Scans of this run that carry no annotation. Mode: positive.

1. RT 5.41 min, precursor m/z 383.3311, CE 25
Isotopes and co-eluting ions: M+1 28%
- +++ [above 33% of base peak]: 383.330
- ++ [8-33%]: 247.243
- + [below 8%]: 188.774

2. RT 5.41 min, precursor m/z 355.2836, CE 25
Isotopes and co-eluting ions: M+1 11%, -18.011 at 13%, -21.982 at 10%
- +++ [above 33% of base peak]: 285.009 / 355.284
- ++ [8-33%]: 91.058 / 128.993 / 208.116 / 304.943 / 333.702 / 351.719

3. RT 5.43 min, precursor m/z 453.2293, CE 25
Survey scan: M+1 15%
- +++ [above 33% of base peak]: 102.128
- + [below 8%]: 316.871

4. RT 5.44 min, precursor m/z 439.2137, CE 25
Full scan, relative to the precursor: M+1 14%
- +++ [above 33% of base peak]: 88.113 / 102.128
- ++ [8-33%]: 97.482 / 194.361
- + [below 8%]: 88.686 / 154.223 / 274.528

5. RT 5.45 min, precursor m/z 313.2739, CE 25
- +++ [above 33% of base peak]: 95.086 / 113.097 / 114.866 / 200.205 / 313.273

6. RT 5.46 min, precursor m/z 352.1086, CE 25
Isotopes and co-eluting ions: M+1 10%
- +++ [above 33% of base peak]: 102.128
- + [below 8%]: 130.826 / 206.079 / 209.208

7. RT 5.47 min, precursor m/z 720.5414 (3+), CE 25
- +++ [above 33% of base peak]: 87.045 / 108.086 / 117.091 / 175.133
- ++ [8-33%]: 97.481 / 115.076 / 157.122 / 184.073 / 922.949 / 1330.829

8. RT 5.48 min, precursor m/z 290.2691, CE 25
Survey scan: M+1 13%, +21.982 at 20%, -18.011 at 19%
- +++ [above 33% of base peak]: 290.268
- ++ [8-33%]: 90.977 / 242.249
- + [below 8%]: 102.936 / 226.086

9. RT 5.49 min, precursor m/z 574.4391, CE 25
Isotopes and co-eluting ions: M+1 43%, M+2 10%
- +++ [above 33% of base peak]: 88.113
- ++ [8-33%]: 533.921
- + [below 8%]: 523.751 / 526.365

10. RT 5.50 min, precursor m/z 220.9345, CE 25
- +++ [above 33% of base peak]: 90.977
- + [below 8%]: 95.085 / 119.086 / 185.823 / 203.179

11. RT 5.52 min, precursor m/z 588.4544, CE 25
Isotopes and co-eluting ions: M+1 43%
- +++ [above 33% of base peak]: 102.128
- + [below 8%]: 186.039 / 239.244 / 276.178

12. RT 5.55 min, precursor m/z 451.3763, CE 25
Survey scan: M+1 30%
- +++ [above 33% of base peak]: 451.377
- ++ [8-33%]: 241.929 / 333.683
- + [below 8%]: 123.869

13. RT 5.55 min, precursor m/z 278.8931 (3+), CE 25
- +++ [above 33% of base peak]: 80.949
- ++ [8-33%]: 90.977 / 97.483
- + [below 8%]: 81.071 / 107.086 / 119.086 / 121.101 / 250.916 / 606.216 / 783.953

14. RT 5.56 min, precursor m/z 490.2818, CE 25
- +++ [above 33% of base peak]: 360.323
- ++ [8-33%]: 95.974 / 105.999 / 211.141

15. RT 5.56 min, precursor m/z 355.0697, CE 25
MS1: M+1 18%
- +++ [above 33% of base peak]: 91.058 / 285.009 / 355.070
- ++ [8-33%]: 95.087 / 258.267

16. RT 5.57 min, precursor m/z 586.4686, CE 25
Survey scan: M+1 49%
- +++ [above 33% of base peak]: 284.295 / 586.469
- + [below 8%]: 84.965 / 158.072 / 284.326 / 568.466

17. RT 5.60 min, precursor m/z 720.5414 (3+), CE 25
- +++ [above 33% of base peak]: 97.485 / 117.091 / 175.134 / 233.175
- ++ [8-33%]: 87.045 / 115.075 / 683.868 / 785.976 / 1604.551 / 1773.113

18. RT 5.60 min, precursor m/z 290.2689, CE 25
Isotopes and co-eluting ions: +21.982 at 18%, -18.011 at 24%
- +++ [above 33% of base peak]: 290.268
- ++ [8-33%]: 90.977 / 122.082 / 242.248
- + [below 8%]: 97.019 / 156.093 / 176.160

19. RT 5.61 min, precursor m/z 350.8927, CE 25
- +++ [above 33% of base peak]: 80.146 / 90.977 / 97.482
- ++ [8-33%]: 96.136 / 125.356 / 156.321 / 173.180

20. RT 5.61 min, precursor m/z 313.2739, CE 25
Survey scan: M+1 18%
- +++ [above 33% of base peak]: 84.070 / 111.081 / 244.872 / 313.273

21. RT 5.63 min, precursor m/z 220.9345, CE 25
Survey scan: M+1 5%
- +++ [above 33% of base peak]: 90.977

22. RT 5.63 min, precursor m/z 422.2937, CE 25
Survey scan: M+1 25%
- +++ [above 33% of base peak]: 394.298 / 422.294
- ++ [8-33%]: 87.112 / 116.126 / 148.812 / 231.252 / 376.286

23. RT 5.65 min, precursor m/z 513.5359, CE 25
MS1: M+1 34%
- +++ [above 33% of base peak]: 256.264 / 284.295
- ++ [8-33%]: 513.536

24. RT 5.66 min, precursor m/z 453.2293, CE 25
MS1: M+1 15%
- +++ [above 33% of base peak]: 102.128
- ++ [8-33%]: 88.070 / 266.892 / 316.870 / 343.371

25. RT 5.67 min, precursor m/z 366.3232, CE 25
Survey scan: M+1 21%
- +++ [above 33% of base peak]: 366.323
- ++ [8-33%]: 97.482
- + [below 8%]: 76.297 / 105.572 / 111.457 / 246.385

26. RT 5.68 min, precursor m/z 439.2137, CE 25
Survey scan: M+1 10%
- +++ [above 33% of base peak]: 102.128
- ++ [8-33%]: 88.113 / 97.481 / 316.660

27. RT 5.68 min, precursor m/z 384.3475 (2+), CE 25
- +++ [above 33% of base peak]: 97.479 / 97.485 / 179.642 / 233.682 / 316.870 / 338.341 / 377.429 / 442.807 / 511.718 / 721.372

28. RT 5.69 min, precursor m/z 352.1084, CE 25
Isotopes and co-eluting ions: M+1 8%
- +++ [above 33% of base peak]: 102.128
- ++ [8-33%]: 90.978 / 129.898

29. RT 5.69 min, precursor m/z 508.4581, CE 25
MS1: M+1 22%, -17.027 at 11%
- +++ [above 33% of base peak]: 78.794 / 89.060 / 97.485 / 133.087 / 155.364 / 162.829 / 220.507 / 242.685 / 304.547

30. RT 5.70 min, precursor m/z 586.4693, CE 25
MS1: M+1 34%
- +++ [above 33% of base peak]: 284.295 / 586.468
- ++ [8-33%]: 127.122 / 256.839

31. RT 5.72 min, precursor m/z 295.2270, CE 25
- +++ [above 33% of base peak]: 90.977 / 153.957 / 164.920 / 266.893 / 277.216 / 295.226
- ++ [8-33%]: 79.913

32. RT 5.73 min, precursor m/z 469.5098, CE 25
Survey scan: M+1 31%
- +++ [above 33% of base peak]: 212.238 / 256.264 / 284.295 / 469.509
- ++ [8-33%]: 138.953 / 221.250 / 230.249 / 240.269 / 258.280

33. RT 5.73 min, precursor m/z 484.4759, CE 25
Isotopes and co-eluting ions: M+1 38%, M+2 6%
- +++ [above 33% of base peak]: 255.232 / 256.263 / 484.473
- + [below 8%]: 159.974 / 161.083 / 233.790 / 277.172

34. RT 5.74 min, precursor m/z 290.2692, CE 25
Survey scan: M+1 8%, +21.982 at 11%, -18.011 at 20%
- +++ [above 33% of base peak]: 290.268
- ++ [8-33%]: 90.977 / 242.248
- + [below 8%]: 97.113 / 156.201 / 164.921

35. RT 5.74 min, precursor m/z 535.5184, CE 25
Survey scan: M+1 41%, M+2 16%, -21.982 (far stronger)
- +++ [above 33% of base peak]: 535.518
- + [below 8%]: 92.061 / 297.124

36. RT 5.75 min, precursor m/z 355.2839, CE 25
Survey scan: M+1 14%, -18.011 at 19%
- +++ [above 33% of base peak]: 97.481 / 355.283
- ++ [8-33%]: 75.278 / 82.946 / 85.305 / 88.530 / 335.469

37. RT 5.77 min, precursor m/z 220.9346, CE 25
- +++ [above 33% of base peak]: 90.977
- + [below 8%]: 119.086 / 122.888

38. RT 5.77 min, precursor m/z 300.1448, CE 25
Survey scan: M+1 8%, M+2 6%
- +++ [above 33% of base peak]: 300.145
- + [below 8%]: 81.500 / 82.601 / 96.197 / 97.480 / 113.317 / 116.759 / 197.213 / 297.796

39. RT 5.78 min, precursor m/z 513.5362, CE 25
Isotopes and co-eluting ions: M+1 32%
- +++ [above 33% of base peak]: 228.233 / 256.263 / 284.295 / 312.326 / 513.537
- + [below 8%]: 88.115 / 369.129 / 479.092

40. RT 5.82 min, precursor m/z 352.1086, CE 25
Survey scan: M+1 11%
- +++ [above 33% of base peak]: 102.128
- + [below 8%]: 77.942 / 107.907 / 130.832

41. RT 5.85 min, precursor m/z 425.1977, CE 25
- +++ [above 33% of base peak]: 88.113 / 90.977 / 102.128 / 125.161 / 220.935 / 288.921
- ++ [8-33%]: 212.210

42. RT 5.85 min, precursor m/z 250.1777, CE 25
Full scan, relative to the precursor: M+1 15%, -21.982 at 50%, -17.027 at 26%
- +++ [above 33% of base peak]: 250.178
- ++ [8-33%]: 241.987
- + [below 8%]: 191.220

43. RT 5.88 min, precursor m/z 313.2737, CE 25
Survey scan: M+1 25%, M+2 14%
- +++ [above 33% of base peak]: 91.104 / 95.086 / 153.073 / 190.979 / 313.273

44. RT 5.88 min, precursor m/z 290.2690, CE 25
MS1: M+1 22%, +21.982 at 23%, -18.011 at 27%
- +++ [above 33% of base peak]: 290.268
- ++ [8-33%]: 242.247
- + [below 8%]: 77.037 / 120.089 / 137.826

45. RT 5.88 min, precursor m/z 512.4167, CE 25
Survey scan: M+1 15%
- +++ [above 33% of base peak]: 80.037 / 89.061 / 133.086 / 283.184 / 401.980 / 427.811

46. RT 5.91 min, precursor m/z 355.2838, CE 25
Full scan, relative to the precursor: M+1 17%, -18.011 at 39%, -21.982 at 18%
- +++ [above 33% of base peak]: 97.481 / 355.283
- ++ [8-33%]: 79.498 / 94.042 / 100.330 / 116.515 / 143.723 / 147.648 / 174.432

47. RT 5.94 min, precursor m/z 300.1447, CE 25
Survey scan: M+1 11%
- +++ [above 33% of base peak]: 300.144
- ++ [8-33%]: 97.483
- + [below 8%]: 80.684 / 103.762 / 208.728 / 227.060

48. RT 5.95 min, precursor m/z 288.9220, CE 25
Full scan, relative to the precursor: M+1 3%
- +++ [above 33% of base peak]: 90.977 / 220.935
- + [below 8%]: 81.669 / 91.356 / 93.182 / 97.483 / 109.206 / 153.338 / 227.483

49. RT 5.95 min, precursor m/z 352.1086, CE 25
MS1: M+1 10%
- +++ [above 33% of base peak]: 102.128
- + [below 8%]: 225.145

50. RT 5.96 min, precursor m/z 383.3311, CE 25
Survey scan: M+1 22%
- +++ [above 33% of base peak]: 383.330
- + [below 8%]: 81.071 / 259.963 / 278.797

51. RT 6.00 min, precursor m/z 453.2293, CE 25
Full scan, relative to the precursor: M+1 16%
- +++ [above 33% of base peak]: 102.128
- + [below 8%]: 316.871 / 397.188

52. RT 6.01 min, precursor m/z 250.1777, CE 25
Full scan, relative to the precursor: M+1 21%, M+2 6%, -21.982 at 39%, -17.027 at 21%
- +++ [above 33% of base peak]: 250.178
- ++ [8-33%]: 99.092 / 132.165

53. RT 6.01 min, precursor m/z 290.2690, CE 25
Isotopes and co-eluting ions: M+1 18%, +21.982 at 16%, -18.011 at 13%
- +++ [above 33% of base peak]: 290.268
- ++ [8-33%]: 242.249
- + [below 8%]: 88.039 / 90.977 / 143.073 / 157.933 / 174.965

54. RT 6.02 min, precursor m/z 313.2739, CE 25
- +++ [above 33% of base peak]: 163.057 / 244.870 / 313.273

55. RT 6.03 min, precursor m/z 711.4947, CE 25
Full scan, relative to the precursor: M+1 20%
- +++ [above 33% of base peak]: 94.874 / 153.158 / 160.861 / 184.074 / 203.893 / 215.769 / 444.807 / 632.114

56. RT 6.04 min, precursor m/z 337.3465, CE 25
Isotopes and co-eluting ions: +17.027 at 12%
- +++ [above 33% of base peak]: 337.347
- ++ [8-33%]: 81.071 / 83.086 / 88.113 / 95.086 / 97.102 / 134.060 / 204.094

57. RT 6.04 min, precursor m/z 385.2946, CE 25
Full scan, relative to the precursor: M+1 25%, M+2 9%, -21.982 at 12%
- +++ [above 33% of base peak]: 90.907 / 124.865 / 301.329 / 316.870 / 385.293

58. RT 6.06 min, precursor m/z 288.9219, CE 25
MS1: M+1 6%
- +++ [above 33% of base peak]: 90.977 / 220.934
- + [below 8%]: 97.479 / 97.486 / 148.194

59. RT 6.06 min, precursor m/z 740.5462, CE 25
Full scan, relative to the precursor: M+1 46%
- +++ [above 33% of base peak]: 88.113
- + [below 8%]: 119.085

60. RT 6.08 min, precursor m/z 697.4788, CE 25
- +++ [above 33% of base peak]: 119.086 / 385.293 / 580.771
- ++ [8-33%]: 114.896 / 141.118 / 478.694

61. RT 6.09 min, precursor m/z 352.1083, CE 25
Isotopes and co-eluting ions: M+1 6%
- +++ [above 33% of base peak]: 102.128
- ++ [8-33%]: 97.484
- + [below 8%]: 89.617 / 108.989 / 124.339 / 141.808 / 143.192 / 213.318

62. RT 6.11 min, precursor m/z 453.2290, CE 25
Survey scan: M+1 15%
- +++ [above 33% of base peak]: 102.128
- + [below 8%]: 316.869

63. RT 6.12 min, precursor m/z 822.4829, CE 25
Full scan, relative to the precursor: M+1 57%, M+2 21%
- +++ [above 33% of base peak]: 822.475
- ++ [8-33%]: 184.074 / 247.173 / 288.921 / 550.629

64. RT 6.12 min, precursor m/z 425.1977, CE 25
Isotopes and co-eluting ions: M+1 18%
- +++ [above 33% of base peak]: 88.113
- ++ [8-33%]: 85.920 / 90.977 / 220.936 / 288.924 / 328.992

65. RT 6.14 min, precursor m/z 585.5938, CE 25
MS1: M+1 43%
- +++ [above 33% of base peak]: 256.263 / 284.295
- ++ [8-33%]: 312.326
- + [below 8%]: 104.043 / 222.001 / 357.170 / 474.979 / 507.996 / 519.398 / 577.197

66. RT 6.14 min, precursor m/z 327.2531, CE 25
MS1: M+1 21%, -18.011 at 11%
- +++ [above 33% of base peak]: 83.086 / 89.060 / 95.086 / 109.102 / 127.112 / 159.833 / 327.252

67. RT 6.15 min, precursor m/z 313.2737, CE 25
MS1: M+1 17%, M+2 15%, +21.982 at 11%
- +++ [above 33% of base peak]: 95.086 / 135.140 / 161.147 / 244.870 / 313.273

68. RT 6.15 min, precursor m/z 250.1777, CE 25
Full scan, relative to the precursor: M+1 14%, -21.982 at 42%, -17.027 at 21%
- +++ [above 33% of base peak]: 250.178
- ++ [8-33%]: 79.099 / 238.986 / 241.989

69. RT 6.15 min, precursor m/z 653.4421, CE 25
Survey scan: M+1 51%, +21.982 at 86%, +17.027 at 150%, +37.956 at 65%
- +++ [above 33% of base peak]: 119.086
- ++ [8-33%]: 133.971 / 214.128 / 261.803 / 361.933 / 574.906

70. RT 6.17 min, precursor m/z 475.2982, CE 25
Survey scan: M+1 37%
- +++ [above 33% of base peak]: 307.109 / 363.172
- ++ [8-33%]: 251.046 / 419.234
- + [below 8%]: 171.931 / 196.896 / 348.143

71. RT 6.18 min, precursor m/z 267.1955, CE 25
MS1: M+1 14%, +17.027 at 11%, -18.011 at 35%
- +++ [above 33% of base peak]: 95.086 / 109.102 / 267.195
- ++ [8-33%]: 109.065 / 131.087

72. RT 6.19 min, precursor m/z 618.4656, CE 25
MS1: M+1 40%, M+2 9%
- +++ [above 33% of base peak]: 102.128
- ++ [8-33%]: 75.881 / 83.899 / 87.123 / 243.291

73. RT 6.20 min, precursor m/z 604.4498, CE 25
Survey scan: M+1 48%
- +++ [above 33% of base peak]: 88.113
- ++ [8-33%]: 135.016 / 163.150 / 183.017 / 573.236

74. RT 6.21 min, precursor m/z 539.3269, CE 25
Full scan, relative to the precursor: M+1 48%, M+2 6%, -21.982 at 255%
- +++ [above 33% of base peak]: 497.280 / 539.328
- ++ [8-33%]: 97.479 / 97.485 / 101.332 / 288.474
- + [below 8%]: 114.599

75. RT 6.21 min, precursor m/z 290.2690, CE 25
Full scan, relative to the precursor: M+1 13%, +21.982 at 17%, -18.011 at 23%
- +++ [above 33% of base peak]: 290.267
- ++ [8-33%]: 242.249
- + [below 8%]: 90.977 / 116.928 / 197.009

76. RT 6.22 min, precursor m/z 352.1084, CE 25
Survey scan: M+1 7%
- +++ [above 33% of base peak]: 102.128
- + [below 8%]: 101.894 / 127.946

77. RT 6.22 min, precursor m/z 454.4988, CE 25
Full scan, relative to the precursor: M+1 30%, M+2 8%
- +++ [above 33% of base peak]: 454.498
- + [below 8%]: 102.128 / 103.131 / 141.834

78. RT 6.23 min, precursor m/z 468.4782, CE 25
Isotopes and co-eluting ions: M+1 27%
- +++ [above 33% of base peak]: 212.238 / 283.262 / 468.478
- ++ [8-33%]: 89.060 / 133.086 / 171.122 / 230.248 / 337.024 / 404.965

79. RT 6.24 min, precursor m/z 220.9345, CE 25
- +++ [above 33% of base peak]: 90.977
- ++ [8-33%]: 97.481
- + [below 8%]: 78.479 / 93.292 / 147.118 / 160.295

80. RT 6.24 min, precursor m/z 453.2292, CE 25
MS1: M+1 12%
- +++ [above 33% of base peak]: 102.128
- + [below 8%]: 94.950 / 95.086 / 316.867

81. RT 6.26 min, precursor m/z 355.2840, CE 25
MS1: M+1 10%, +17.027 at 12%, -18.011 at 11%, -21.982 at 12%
- +++ [above 33% of base peak]: 355.284
- ++ [8-33%]: 95.086 / 112.920 / 129.923 / 174.013 / 193.897 / 276.345

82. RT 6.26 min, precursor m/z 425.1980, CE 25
- +++ [above 33% of base peak]: 88.113 / 90.977 / 220.934
- ++ [8-33%]: 159.909

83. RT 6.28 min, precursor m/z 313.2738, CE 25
- +++ [above 33% of base peak]: 95.086 / 109.101 / 244.871 / 310.023 / 313.271

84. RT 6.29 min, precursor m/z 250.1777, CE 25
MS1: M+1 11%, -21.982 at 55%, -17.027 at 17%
- +++ [above 33% of base peak]: 250.179
- ++ [8-33%]: 241.988
- + [below 8%]: 91.032

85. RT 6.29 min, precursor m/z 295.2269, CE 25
- +++ [above 33% of base peak]: 90.977 / 109.101 / 127.998 / 164.921 / 238.898 / 266.894 / 277.216 / 295.225

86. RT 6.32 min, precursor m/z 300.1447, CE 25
- +++ [above 33% of base peak]: 300.144
- + [below 8%]: 114.149 / 121.150 / 134.820

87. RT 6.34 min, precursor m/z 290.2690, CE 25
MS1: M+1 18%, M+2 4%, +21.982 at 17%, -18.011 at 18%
- +++ [above 33% of base peak]: 290.267
- ++ [8-33%]: 242.247
- + [below 8%]: 122.082 / 285.861

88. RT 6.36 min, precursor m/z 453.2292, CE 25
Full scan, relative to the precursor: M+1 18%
- +++ [above 33% of base peak]: 102.128

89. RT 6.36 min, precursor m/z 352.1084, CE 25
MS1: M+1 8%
- +++ [above 33% of base peak]: 102.128
- + [below 8%]: 97.479 / 97.484 / 125.764 / 127.674 / 222.431 / 229.365 / 252.130

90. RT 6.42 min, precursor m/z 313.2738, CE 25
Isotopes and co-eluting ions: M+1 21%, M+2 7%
- +++ [above 33% of base peak]: 313.273
- ++ [8-33%]: 79.092 / 85.102 / 95.086 / 97.102 / 203.978 / 244.870 / 251.865

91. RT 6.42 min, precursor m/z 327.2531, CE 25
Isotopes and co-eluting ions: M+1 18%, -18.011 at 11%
- +++ [above 33% of base peak]: 81.089 / 89.060 / 95.086 / 109.102 / 127.112 / 217.195 / 264.824 / 271.227 / 287.282 / 327.252

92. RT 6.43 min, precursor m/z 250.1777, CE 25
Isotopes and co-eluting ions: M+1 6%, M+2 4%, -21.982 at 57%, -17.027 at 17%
- +++ [above 33% of base peak]: 250.178
- ++ [8-33%]: 164.930 / 241.987
- + [below 8%]: 77.064 / 103.963

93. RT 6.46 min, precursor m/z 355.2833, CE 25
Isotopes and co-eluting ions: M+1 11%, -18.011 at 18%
- +++ [above 33% of base peak]: 355.282
- ++ [8-33%]: 83.086 / 159.984 / 325.076

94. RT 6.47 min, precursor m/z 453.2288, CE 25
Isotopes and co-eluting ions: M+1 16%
- +++ [above 33% of base peak]: 102.128
- + [below 8%]: 76.165 / 97.485 / 179.540 / 278.009

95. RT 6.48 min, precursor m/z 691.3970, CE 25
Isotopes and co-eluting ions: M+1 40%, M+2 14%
- +++ [above 33% of base peak]: 691.398
- + [below 8%]: 81.917 / 122.841 / 150.888 / 184.075 / 205.848 / 209.196 / 271.230 / 524.712 / 661.492

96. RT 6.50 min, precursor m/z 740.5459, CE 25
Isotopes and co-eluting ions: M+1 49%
- +++ [above 33% of base peak]: 88.113
- + [below 8%]: 119.086

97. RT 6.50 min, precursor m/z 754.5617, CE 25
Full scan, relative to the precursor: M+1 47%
- +++ [above 33% of base peak]: 102.128
- ++ [8-33%]: 119.086
- + [below 8%]: 85.102

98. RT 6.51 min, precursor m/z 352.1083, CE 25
- +++ [above 33% of base peak]: 102.128
- + [below 8%]: 97.485 / 122.224 / 342.809

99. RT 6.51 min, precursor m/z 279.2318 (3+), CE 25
- +++ [above 33% of base peak]: 80.949 / 279.232
- ++ [8-33%]: 81.071 / 90.978 / 95.086 / 97.480 / 121.101 / 123.082 / 219.211 / 261.222

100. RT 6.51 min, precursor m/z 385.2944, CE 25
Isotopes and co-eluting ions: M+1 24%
- +++ [above 33% of base peak]: 81.071 / 83.050 / 91.055 / 93.070 / 95.086 / 111.045 / 119.086 / 128.138 / 129.055 / 266.894

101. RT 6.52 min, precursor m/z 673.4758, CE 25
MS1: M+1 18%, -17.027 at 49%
- +++ [above 33% of base peak]: 119.086 / 120.089
- ++ [8-33%]: 121.093
- + [below 8%]: 80.076 / 91.055 / 333.057 / 366.800 / 382.081 / 398.689 / 437.298

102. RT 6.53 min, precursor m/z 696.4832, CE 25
- +++ [above 33% of base peak]: 119.086
- ++ [8-33%]: 97.481
- + [below 8%]: 83.738 / 97.142 / 123.453 / 124.080 / 141.226 / 349.089

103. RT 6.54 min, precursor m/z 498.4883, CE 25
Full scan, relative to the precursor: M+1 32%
- +++ [above 33% of base peak]: 498.488
- ++ [8-33%]: 242.248 / 256.263 / 269.248 / 283.264 / 442.222
- + [below 8%]: 161.842 / 467.859 / 485.298

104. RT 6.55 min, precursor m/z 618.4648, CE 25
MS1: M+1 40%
- +++ [above 33% of base peak]: 88.113
- + [below 8%]: 225.059 / 230.088 / 230.109 / 318.261 / 415.429

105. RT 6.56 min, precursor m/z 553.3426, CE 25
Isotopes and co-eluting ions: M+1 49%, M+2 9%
- +++ [above 33% of base peak]: 497.278
- ++ [8-33%]: 348.965 / 381.100 / 441.215
- + [below 8%]: 203.012 / 218.874 / 307.712 / 326.405 / 336.182 / 513.657

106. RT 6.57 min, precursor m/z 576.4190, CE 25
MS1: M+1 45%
- +++ [above 33% of base peak]: 102.128 / 363.173 / 419.235
- ++ [8-33%]: 475.299 / 493.096 / 555.561

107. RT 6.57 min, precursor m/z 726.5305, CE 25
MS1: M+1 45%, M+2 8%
- +++ [above 33% of base peak]: 119.086
- ++ [8-33%]: 86.904 / 89.868 / 184.073

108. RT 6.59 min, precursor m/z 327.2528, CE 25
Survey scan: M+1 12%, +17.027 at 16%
- +++ [above 33% of base peak]: 81.071 / 89.060 / 127.111 / 228.836 / 230.284 / 235.206 / 267.088 / 303.206 / 327.253
- ++ [8-33%]: 240.923

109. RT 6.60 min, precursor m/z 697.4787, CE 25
- +++ [above 33% of base peak]: 119.086
- ++ [8-33%]: 108.022 / 112.853 / 203.100

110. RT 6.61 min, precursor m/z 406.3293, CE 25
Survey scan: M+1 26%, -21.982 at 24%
- +++ [above 33% of base peak]: 360.323 / 406.329
- ++ [8-33%]: 96.933 / 381.382

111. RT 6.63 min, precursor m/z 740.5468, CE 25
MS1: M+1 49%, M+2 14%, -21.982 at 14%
- +++ [above 33% of base peak]: 88.113
- + [below 8%]: 234.167 / 557.467 / 663.567 / 697.542

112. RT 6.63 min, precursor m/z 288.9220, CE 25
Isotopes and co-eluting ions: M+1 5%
- +++ [above 33% of base peak]: 90.977 / 220.935
- ++ [8-33%]: 97.479 / 97.486
- + [below 8%]: 80.710 / 91.413 / 104.340 / 282.420

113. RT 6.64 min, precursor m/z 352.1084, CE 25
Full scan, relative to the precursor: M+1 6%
- +++ [above 33% of base peak]: 102.128
- + [below 8%]: 126.004 / 308.815

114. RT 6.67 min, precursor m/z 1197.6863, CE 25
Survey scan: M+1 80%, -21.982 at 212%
- +++ [above 33% of base peak]: 336.067 / 884.610 / 1197.681
- ++ [8-33%]: 1179.653
- + [below 8%]: 132.987 / 226.069 / 326.092 / 567.859 / 722.548 / 724.859

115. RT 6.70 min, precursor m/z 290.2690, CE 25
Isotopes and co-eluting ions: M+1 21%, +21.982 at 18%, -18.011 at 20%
- +++ [above 33% of base peak]: 290.268
- ++ [8-33%]: 242.247
- + [below 8%]: 96.116 / 122.081 / 210.055

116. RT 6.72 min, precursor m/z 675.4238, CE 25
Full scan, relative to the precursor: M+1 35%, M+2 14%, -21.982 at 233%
- +++ [above 33% of base peak]: 675.423
- ++ [8-33%]: 184.073
- + [below 8%]: 75.047 / 119.890 / 188.825 / 214.116 / 350.870 / 392.652 / 453.293 / 489.223

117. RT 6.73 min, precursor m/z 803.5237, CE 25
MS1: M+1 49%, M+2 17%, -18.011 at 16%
- +++ [above 33% of base peak]: 184.073 / 339.290 / 580.683
- ++ [8-33%]: 106.875 / 152.954 / 157.955 / 173.208 / 177.016 / 211.037 / 385.273

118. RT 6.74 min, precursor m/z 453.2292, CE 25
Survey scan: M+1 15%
- +++ [above 33% of base peak]: 102.128
- + [below 8%]: 98.098 / 165.870 / 316.872 / 341.788 / 366.223 / 409.198 / 421.725

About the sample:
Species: Homo sapiens
Instrument: Thermo Q Exactive Orbitrap
Sample: blank or medium control
Method: positive ion mode
Material: renal cancer cells
Extract: methanol-chloroform lipid extraction
Genotype: control shRNA (shNC)
Medium: DMEM with 10% fetal bovine serum
Strain: RCC4
Title: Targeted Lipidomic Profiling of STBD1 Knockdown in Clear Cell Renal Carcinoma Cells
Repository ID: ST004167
